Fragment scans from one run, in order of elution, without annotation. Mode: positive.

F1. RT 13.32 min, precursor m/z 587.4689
|m/e|Height %|
|---|---|
|93.019|6|
|230.086|5|
|283.192|5|
|291.196|4|
|333.240|33|
|334.243|17|
|362.188|12|
|363.192|4|
|418.247|15|
|474.311|10|
|475.313|6|
|476.311|5|
|501.371|6|
|505.360|4|
|529.418|8|
|530.375|7|
|531.369|6|
|545.409|9|
|584.455|5|
|585.273|7|
|585.448|10|
|587.464|100|

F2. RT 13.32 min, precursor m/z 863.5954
|m/e|Height %|
|---|---|
|174.120|8|
|213.095|9|
|247.097|26|
|265.105|9|
|275.087|10|
|276.096|9|
|283.123|7|
|287.098|9|
|291.082|9|
|293.097|25|
|294.105|12|
|305.100|12|
|309.098|11|
|311.110|34|
|312.113|10|
|313.117|9|
|333.098|11|
|334.109|8|
|351.105|10|
|389.200|8|
|463.679|8|
|577.308|9|
|689.413|8|
|690.428|8|
|692.441|11|
|748.518|8|
|753.475|8|
|801.551|10|
|803.555|9|
|804.558|7|
|858.298|8|
|859.611|9|
|859.693|10|
|861.562|100|
|861.698|11|
|863.584|77|

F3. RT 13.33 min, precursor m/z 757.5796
|m/e|Height %|
|---|---|
|121.103|2|
|122.095|4|
|175.063|2|
|223.068|3|
|225.045|2|
|265.097|3|
|281.047|4|
|285.010|3|
|355.070|8|
|356.069|3|
|370.709|3|
|376.247|4|
|387.261|2|
|431.248|12|
|432.235|6|
|433.266|3|
|449.260|3|
|471.323|2|
|488.382|3|
|515.381|16|
|516.380|8|
|517.375|2|
|533.319|5|
|535.320|2|
|543.380|6|
|544.372|4|
|545.367|6|
|645.440|15|
|646.446|8|
|647.456|3|
|735.542|2|
|753.626|3|
|754.650|2|
|754.688|3|
|755.628|3|
|757.568|100|

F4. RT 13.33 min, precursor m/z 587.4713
|m/e|Height %|
|---|---|
|218.164|3|
|291.192|8|
|292.195|7|
|333.241|25|
|334.237|6|
|335.245|3|
|417.293|2|
|418.249|3|
|455.338|4|
|474.316|3|
|475.318|2|
|545.398|8|
|545.439|3|
|584.523|5|
|585.304|4|
|585.401|4|
|585.438|7|
|585.481|5|
|585.578|3|
|587.465|100|

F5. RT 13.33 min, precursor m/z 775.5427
|m/e|Height %|
|---|---|
|64.981|2|
|185.137|2|
|188.113|2|
|219.069|2|
|221.076|2|
|241.097|2|
|265.071|3|
|272.201|4|
|314.737|2|
|391.281|3|
|477.209|3|
|497.296|2|
|533.272|2|
|548.331|2|
|551.273|2|
|553.301|2|
|590.337|2|
|607.352|2|
|663.407|8|
|664.407|2|
|665.423|4|
|691.450|2|
|716.521|2|
|717.533|2|
|718.509|2|
|719.477|3|
|771.548|2|
|772.576|3|
|772.683|2|
|773.422|3|
|773.533|2|
|773.590|6|
|775.532|100|

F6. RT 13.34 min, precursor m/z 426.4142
|m/e|Height %|
|---|---|
|109.100|2|
|112.141|3|
|118.068|2|
|132.084|2|
|137.094|2|
|149.097|6|
|151.074|2|
|151.146|3|
|163.111|7|
|164.079|3|
|165.092|50|
|166.091|4|
|175.104|2|
|177.093|6|
|178.084|2|
|187.117|4|
|189.092|3|
|189.136|2|
|191.110|10|
|201.120|2|
|205.124|5|
|219.142|3|
|233.150|3|
|287.257|3|
|300.265|2|
|355.290|2|
|373.312|4|
|401.349|4|
|411.354|3|
|412.361|3|
|424.444|2|
|426.409|100|

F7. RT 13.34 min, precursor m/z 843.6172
|m/e|Height %|
|---|---|
|146.114|15|
|164.143|20|
|191.133|16|
|249.116|16|
|305.148|34|
|306.158|14|
|311.109|15|
|323.165|28|
|360.140|21|
|407.242|16|
|407.293|16|
|417.278|33|
|435.289|20|
|518.282|14|
|533.292|23|
|564.278|16|
|592.273|22|
|593.271|23|
|594.266|18|
|601.414|22|
|631.405|14|
|649.481|29|
|671.470|16|
|731.479|67|
|732.490|16|
|761.614|29|
|775.534|14|
|783.583|100|
|784.589|51|
|785.612|35|
|839.672|18|
|840.648|25|
|841.668|33|

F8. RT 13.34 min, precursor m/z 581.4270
|m/e|Height %|
|---|---|
|105.080|4|
|165.095|6|
|167.140|4|
|173.127|4|
|180.102|4|
|181.096|4|
|195.117|3|
|223.125|3|
|251.186|4|
|313.179|6|
|341.217|11|
|537.454|3|
|577.758|4|
|578.446|10|
|578.492|4|
|578.562|3|
|578.667|4|
|579.251|3|
|579.438|6|
|579.499|4|
|579.565|5|
|581.421|100|

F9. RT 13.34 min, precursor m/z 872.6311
|m/e|Height %|
|---|---|
|122.099|9|
|241.098|7|
|259.094|14|
|274.146|6|
|305.100|15|
|323.115|15|
|324.116|5|
|345.167|5|
|362.165|11|
|380.178|6|
|420.205|15|
|533.251|9|
|588.353|8|
|592.305|5|
|700.475|5|
|703.429|5|
|704.423|5|
|757.550|6|
|758.472|6|
|759.473|7|
|760.484|17|
|761.492|10|
|763.453|5|
|812.596|8|
|814.602|8|
|814.647|9|
|815.556|8|
|816.577|7|
|868.747|8|
|869.546|9|
|869.638|10|
|870.602|62|
|872.623|100|

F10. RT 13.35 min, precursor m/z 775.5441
|m/e|Height %|
|---|---|
|139.074|2|
|193.094|2|
|221.087|2|
|223.091|2|
|247.054|3|
|265.080|2|
|267.088|2|
|268.089|2|
|285.099|3|
|301.215|2|
|335.221|3|
|366.338|2|
|421.135|2|
|431.958|2|
|491.259|2|
|551.285|3|
|589.332|3|
|590.338|2|
|603.395|2|
|605.406|2|
|606.401|2|
|661.466|2|
|663.409|19|
|664.413|7|
|665.430|3|
|666.423|2|
|717.530|2|
|719.466|2|
|771.565|2|
|771.610|2|
|772.555|2|
|772.717|2|
|773.538|2|
|773.603|2|
|773.722|2|
|775.537|100|

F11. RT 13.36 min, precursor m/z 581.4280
|m/e|Height %|
|---|---|
|142.083|4|
|144.098|4|
|147.112|4|
|166.101|4|
|171.116|3|
|180.102|9|
|221.133|5|
|311.249|4|
|313.181|11|
|315.172|4|
|341.213|7|
|342.220|6|
|349.285|3|
|393.315|4|
|403.304|4|
|453.378|2|
|479.424|2|
|536.434|2|
|549.397|4|
|552.406|3|
|578.439|15|
|578.539|4|
|579.445|14|
|579.553|5|
|579.680|4|
|581.421|100|

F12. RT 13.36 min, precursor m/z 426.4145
|m/e|Height %|
|---|---|
|56.073|3|
|118.068|3|
|132.084|3|
|135.080|4|
|136.091|2|
|137.101|7|
|139.079|3|
|146.098|6|
|149.096|10|
|163.112|10|
|164.087|7|
|165.093|31|
|166.097|4|
|177.089|12|
|179.103|2|
|185.093|3|
|187.144|3|
|189.090|2|
|191.110|4|
|201.179|3|
|205.121|6|
|214.158|3|
|215.141|2|
|219.140|5|
|233.158|4|
|243.176|2|
|261.253|4|
|286.256|4|
|288.268|3|
|300.274|2|
|303.226|2|
|331.102|2|
|358.174|3|
|411.362|2|
|424.396|5|
|426.411|100|

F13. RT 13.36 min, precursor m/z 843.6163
|m/e|Height %|
|---|---|
|157.094|5|
|305.150|9|
|331.235|5|
|449.290|5|
|518.262|4|
|519.348|4|
|527.035|6|
|534.272|7|
|592.281|4|
|593.278|7|
|601.412|4|
|603.416|7|
|649.477|6|
|671.475|4|
|673.453|8|
|731.482|6|
|761.608|10|
|762.604|4|
|762.807|7|
|767.592|4|
|783.589|14|
|784.586|7|
|841.578|5|
|841.648|8|
|841.724|4|
|841.800|4|
|843.612|100|

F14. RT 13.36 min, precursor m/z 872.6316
|m/e|Height %|
|---|---|
|249.114|3|
|259.100|5|
|262.110|3|
|278.110|3|
|305.106|6|
|306.112|3|
|323.113|15|
|324.110|4|
|325.121|6|
|331.165|3|
|360.153|5|
|362.163|6|
|374.199|5|
|377.182|4|
|379.170|5|
|380.175|4|
|533.263|5|
|589.359|4|
|591.273|6|
|593.287|3|
|648.372|5|
|700.476|7|
|703.442|7|
|758.484|6|
|760.496|6|
|761.496|3|
|763.458|4|
|813.598|5|
|814.616|6|
|815.557|12|
|816.559|5|
|817.576|3|
|869.520|4|
|869.694|4|
|870.611|37|
|872.623|100|

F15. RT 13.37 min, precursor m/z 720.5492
|m/e|Height %|
|---|---|
|122.095|9|
|146.113|12|
|217.115|6|
|234.149|11|
|262.144|6|
|280.156|15|
|281.161|6|
|294.311|5|
|298.152|5|
|340.179|5|
|346.281|7|
|364.259|5|
|390.252|8|
|392.285|7|
|410.295|12|
|411.295|6|
|452.303|25|
|495.272|10|
|504.407|5|
|522.416|9|
|548.393|6|
|564.419|13|
|566.407|5|
|566.448|7|
|607.386|4|
|608.419|12|
|609.412|9|
|610.405|7|
|633.301|13|
|717.489|7|
|717.543|9|
|718.499|6|
|718.540|7|
|718.603|7|
|718.651|7|
|720.541|100|

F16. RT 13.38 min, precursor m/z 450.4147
|m/e|Height %|
|---|---|
|134.096|4|
|190.159|6|
|228.174|3|
|284.241|4|
|286.254|2|
|298.248|3|
|322.253|3|
|328.299|3|
|379.326|3|
|413.255|2|
|429.411|2|
|448.424|2|
|450.411|100|

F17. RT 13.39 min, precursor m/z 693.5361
|m/e|Height %|
|---|---|
|122.099|3|
|132.077|4|
|146.118|3|
|153.077|4|
|165.088|4|
|271.152|3|
|311.305|3|
|322.260|3|
|332.207|3|
|411.271|8|
|412.284|3|
|573.493|3|
|651.485|3|
|676.611|3|
|690.502|4|
|690.589|3|
|691.382|6|
|691.456|9|
|691.531|6|
|691.581|4|
|693.530|100|

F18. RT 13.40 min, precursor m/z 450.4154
|m/e|Height %|
|---|---|
|134.097|6|
|190.159|2|
|191.164|2|
|313.258|3|
|322.248|2|
|358.344|3|
|378.315|5|
|431.422|4|
|448.314|3|
|448.405|4|
|450.412|100|

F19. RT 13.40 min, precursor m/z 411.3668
|m/e|Height %|
|---|---|
|105.070|10|
|109.102|5|
|119.092|7|
|133.101|11|
|149.099|12|
|161.099|7|
|161.133|10|
|409.155|6|
|409.182|5|
|409.292|7|
|411.363|100|

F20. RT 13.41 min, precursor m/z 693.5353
|m/e|Height %|
|---|---|
|146.118|3|
|168.099|4|
|198.151|4|
|353.240|3|
|411.271|8|
|526.315|3|
|614.427|4|
|651.484|3|
|689.515|4|
|690.480|3|
|691.461|19|
|691.610|5|
|693.529|100|

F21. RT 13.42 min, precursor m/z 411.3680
|m/e|Height %|
|---|---|
|95.086|6|
|97.062|7|
|97.102|5|
|107.085|6|
|109.065|13|
|109.101|6|
|111.114|3|
|121.100|13|
|123.114|5|
|125.130|4|
|135.115|4|
|149.098|3|
|152.153|4|
|161.098|6|
|161.134|11|
|163.114|3|
|163.153|4|
|173.132|6|
|175.113|12|
|177.167|3|
|191.174|4|
|201.128|3|
|215.141|4|
|223.096|3|
|239.182|4|
|275.275|8|
|409.174|3|
|409.355|4|
|411.362|100|

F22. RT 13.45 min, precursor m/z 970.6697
|m/e|Height %|
|---|---|
|122.097|6|
|124.090|6|
|231.109|6|
|260.101|7|
|263.096|4|
|345.132|9|
|354.166|11|
|355.274|6|
|372.176|5|
|373.186|6|
|382.166|13|
|400.180|14|
|401.174|8|
|418.187|28|
|419.188|8|
|419.243|7|
|420.188|6|
|428.244|7|
|436.183|5|
|642.933|6|
|671.182|8|
|672.167|7|
|738.494|6|
|799.534|5|
|889.694|5|
|910.639|22|
|911.636|11|
|912.643|10|
|915.600|10|
|966.651|7|
|967.479|5|
|967.705|10|
|968.575|5|
|968.684|7|
|968.747|7|
|970.661|100|

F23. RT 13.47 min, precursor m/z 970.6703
|m/e|Height %|
|---|---|
|118.122|4|
|122.096|11|
|128.106|3|
|146.117|3|
|153.086|3|
|221.094|3|
|263.090|3|
|289.125|3|
|298.182|5|
|308.169|6|
|354.171|7|
|355.178|3|
|356.181|3|
|357.192|3|
|371.203|3|
|372.178|11|
|373.178|5|
|382.165|3|
|400.178|15|
|400.249|4|
|401.180|5|
|418.185|32|
|419.181|6|
|421.254|3|
|436.205|4|
|474.235|3|
|531.291|3|
|671.159|4|
|686.428|3|
|799.522|4|
|858.535|4|
|910.635|10|
|911.635|12|
|912.654|5|
|913.653|3|
|970.658|100|

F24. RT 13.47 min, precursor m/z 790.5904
|m/e|Height %|
|---|---|
|122.097|52|
|123.075|57|
|146.115|74|
|151.077|62|
|245.138|55|
|269.068|46|
|287.086|59|
|288.156|44|
|305.109|71|
|323.115|100|
|325.095|37|
|379.181|95|
|437.253|76|
|465.254|38|
|509.311|63|
|548.401|100|
|577.374|71|
|678.456|60|
|679.450|62|
|729.519|45|
|787.553|78|
|788.573|47|
|788.745|62|

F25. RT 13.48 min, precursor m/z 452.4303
|m/e|Height %|
|---|---|
|286.174|82|
|413.261|100|
|449.393|45|
|450.292|49|
|450.402|45|

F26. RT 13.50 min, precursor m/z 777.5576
|m/e|Height %|
|---|---|
|122.095|12|
|146.117|9|
|171.126|5|
|181.088|10|
|193.081|5|
|204.070|5|
|221.080|10|
|239.091|7|
|249.075|23|
|250.079|9|
|265.069|24|
|267.087|42|
|270.141|5|
|285.094|7|
|335.215|6|
|361.182|5|
|362.207|5|
|397.226|6|
|437.209|6|
|493.269|9|
|535.283|7|
|547.310|5|
|553.292|6|
|603.381|5|
|605.405|6|
|663.409|18|
|663.483|5|
|664.419|6|
|665.416|5|
|716.497|5|
|718.533|7|
|773.524|5|
|774.411|6|
|774.624|7|
|775.532|64|
|777.548|100|

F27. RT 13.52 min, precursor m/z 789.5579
|m/e|Height %|
|---|---|
|124.088|4|
|128.109|2|
|146.120|3|
|207.104|3|
|235.096|9|
|236.101|2|
|262.186|3|
|279.084|13|
|297.091|3|
|347.213|3|
|348.183|8|
|353.174|3|
|376.163|3|
|437.288|2|
|449.206|2|
|465.247|3|
|505.273|6|
|547.292|3|
|548.393|6|
|549.375|4|
|565.290|6|
|566.309|4|
|617.393|3|
|673.432|3|
|674.453|6|
|677.420|16|
|678.445|14|
|679.450|5|
|729.521|7|
|730.530|4|
|731.545|4|
|732.545|3|
|785.566|4|
|786.586|18|
|787.594|11|
|789.548|100|

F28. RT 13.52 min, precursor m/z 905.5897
|m/e|Height %|
|---|---|
|374.270|4|
|461.223|2|
|494.222|3|
|520.244|2|
|521.257|3|
|527.307|4|
|554.276|2|
|565.226|3|
|567.262|31|
|568.264|21|
|593.295|7|
|594.280|4|
|595.264|8|
|609.258|2|
|625.275|4|
|626.275|24|
|627.278|54|
|628.283|34|
|629.285|8|
|630.284|3|
|758.597|4|
|791.470|2|
|793.491|3|
|845.610|4|
|870.518|2|
|901.545|3|
|902.548|5|
|902.665|8|
|903.537|4|
|903.618|22|
|905.579|100|

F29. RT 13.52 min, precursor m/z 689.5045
|m/e|Height %|
|---|---|
|123.098|4|
|287.236|4|
|353.125|4|
|403.234|2|
|465.246|13|
|466.248|6|
|577.372|32|
|578.372|4|
|579.371|2|
|618.580|2|
|655.136|4|
|685.633|4|
|686.369|5|
|686.556|3|
|687.025|3|
|687.369|2|
|687.520|16|
|687.659|3|
|689.496|100|

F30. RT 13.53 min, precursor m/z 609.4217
|m/e|Height %|
|---|---|
|146.118|3|
|250.248|3|
|264.322|4|
|321.248|5|
|441.225|3|
|490.493|3|
|605.584|3|
|606.352|3|
|606.422|10|
|606.466|4|
|606.503|5|
|607.479|5|
|607.516|4|
|607.581|4|
|609.417|100|

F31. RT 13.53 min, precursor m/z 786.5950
|m/e|Height %|
|---|---|
|205.086|16|
|235.096|50|
|236.094|14|
|251.089|28|
|279.085|100|
|280.084|30|
|306.176|23|
|309.131|19|
|370.232|16|
|453.157|19|
|464.248|17|
|465.251|19|
|492.231|20|
|521.313|15|
|548.389|38|
|548.445|18|
|560.376|22|
|562.327|33|
|565.296|56|
|595.423|26|
|596.419|20|
|605.414|21|
|617.405|19|
|626.422|19|
|672.438|19|
|673.459|18|
|674.456|51|
|675.451|21|
|677.424|98|
|678.432|62|
|679.434|21|
|729.521|33|
|730.531|19|
|747.524|21|
|783.564|18|
|784.566|84|

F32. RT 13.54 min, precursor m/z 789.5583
|m/e|Height %|
|---|---|
|122.094|10|
|207.102|13|
|235.097|26|
|279.085|68|
|280.091|15|
|297.100|13|
|348.180|22|
|432.287|10|
|435.159|13|
|505.278|44|
|506.292|10|
|511.348|13|
|547.293|12|
|548.391|12|
|549.383|11|
|562.338|13|
|565.294|30|
|566.319|14|
|567.308|11|
|577.366|11|
|617.401|33|
|618.407|16|
|674.469|47|
|675.460|17|
|676.456|14|
|677.423|85|
|677.515|9|
|678.427|54|
|679.440|15|
|729.531|50|
|730.534|24|
|731.535|13|
|785.571|10|
|786.586|79|
|787.414|12|
|787.587|100|

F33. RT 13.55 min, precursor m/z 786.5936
|m/e|Height %|
|---|---|
|122.096|19|
|161.096|21|
|177.087|20|
|207.103|27|
|233.082|18|
|235.098|62|
|251.088|26|
|261.077|17|
|261.192|19|
|279.085|100|
|280.086|24|
|297.098|31|
|298.102|25|
|305.168|17|
|353.156|33|
|354.159|16|
|505.277|36|
|548.291|16|
|548.389|23|
|560.312|24|
|565.300|37|
|566.298|20|
|595.412|25|
|596.431|17|
|617.399|60|
|618.407|28|
|672.441|26|
|674.458|55|
|675.457|21|
|677.426|80|
|678.431|42|
|679.025|16|
|679.440|16|
|729.529|52|
|730.528|33|
|784.567|63|

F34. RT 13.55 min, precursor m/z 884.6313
|m/e|Height %|
|---|---|
|122.097|6|
|207.122|7|
|227.199|6|
|284.165|8|
|328.152|14|
|356.151|8|
|374.164|16|
|374.196|13|
|375.157|6|
|392.174|18|
|453.177|7|
|471.248|18|
|488.225|7|
|549.269|7|
|559.221|7|
|591.251|6|
|772.498|9|
|773.506|7|
|775.522|12|
|776.531|6|
|824.596|21|
|826.615|13|
|826.878|8|
|880.721|6|
|881.649|10|
|882.709|6|
|882.780|8|
|884.619|100|

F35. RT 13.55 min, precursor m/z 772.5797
|m/e|Height %|
|---|---|
|190.142|7|
|193.086|5|
|207.134|5|
|235.091|6|
|265.075|10|
|279.086|6|
|279.158|6|
|284.155|7|
|285.093|6|
|312.142|7|
|322.202|6|
|335.228|13|
|349.231|6|
|351.200|6|
|391.280|41|
|392.285|20|
|397.203|5|
|424.253|6|
|519.368|17|
|520.369|5|
|554.399|8|
|556.398|6|
|589.438|7|
|604.410|5|
|605.423|7|
|641.477|6|
|645.934|7|
|661.460|6|
|663.436|6|
|769.413|5|
|769.605|8|
|770.291|6|
|772.569|100|

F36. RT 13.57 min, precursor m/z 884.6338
|m/e|Height %|
|---|---|
|122.096|12|
|209.126|4|
|233.172|5|
|239.122|5|
|282.158|4|
|284.156|4|
|302.179|7|
|303.174|6|
|310.135|3|
|320.166|5|
|328.157|12|
|330.166|4|
|346.168|9|
|356.140|8|
|374.159|22|
|392.180|6|
|393.177|4|
|490.244|4|
|532.426|5|
|548.294|4|
|591.264|9|
|608.267|6|
|609.258|6|
|610.283|7|
|712.474|6|
|713.486|7|
|772.469|4|
|773.498|4|
|806.643|4|
|824.609|9|
|825.613|4|
|881.567|6|
|881.654|4|
|882.557|7|
|882.610|5|
|884.623|100|

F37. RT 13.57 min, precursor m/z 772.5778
|m/e|Height %|
|---|---|
|179.097|5|
|189.034|7|
|194.125|5|
|211.100|5|
|223.163|11|
|236.098|10|
|295.138|5|
|321.204|6|
|322.185|9|
|335.219|39|
|336.224|7|
|349.231|5|
|353.171|5|
|371.241|7|
|391.284|33|
|392.290|15|
|409.217|8|
|424.264|10|
|520.363|10|
|554.403|6|
|556.428|6|
|576.421|6|
|660.433|5|
|663.428|7|
|768.675|5|
|769.675|9|
|770.676|8|
|772.569|100|

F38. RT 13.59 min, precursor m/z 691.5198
|m/e|Height %|
|---|---|
|142.126|2|
|146.119|4|
|189.173|1|
|212.146|2|
|240.172|2|
|298.177|2|
|321.270|2|
|339.135|2|
|353.115|2|
|465.251|4|
|466.244|2|
|467.267|4|
|468.270|2|
|469.267|2|
|549.478|2|
|577.372|10|
|578.371|3|
|579.387|15|
|580.388|8|
|635.449|2|
|636.452|3|
|654.348|3|
|687.536|2|
|687.592|2|
|688.543|2|
|689.495|32|
|689.574|2|
|689.670|2|
|689.871|1|
|691.510|100|

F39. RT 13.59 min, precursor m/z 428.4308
|m/e|Height %|
|---|---|
|118.062|2|
|121.065|3|
|146.100|3|
|165.090|10|
|177.141|3|
|239.876|3|
|270.225|4|
|286.252|6|
|287.252|3|
|300.272|7|
|425.378|6|
|426.409|48|
|428.426|100|

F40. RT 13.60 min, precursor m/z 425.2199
|m/e|Height %|
|---|---|
|146.102|20|
|146.120|18|
|219.177|13|
|245.108|12|
|247.010|18|
|286.264|12|
|296.334|12|
|365.188|12|
|377.182|12|
|423.199|25|
|425.217|100|

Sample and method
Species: Cyanobacteria
MS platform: maXis
Preparation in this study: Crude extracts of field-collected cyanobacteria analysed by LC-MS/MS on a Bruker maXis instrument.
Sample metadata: material: field-collected marine cyanobacteria crude extract; method: maXis LC-MS/MS
Title: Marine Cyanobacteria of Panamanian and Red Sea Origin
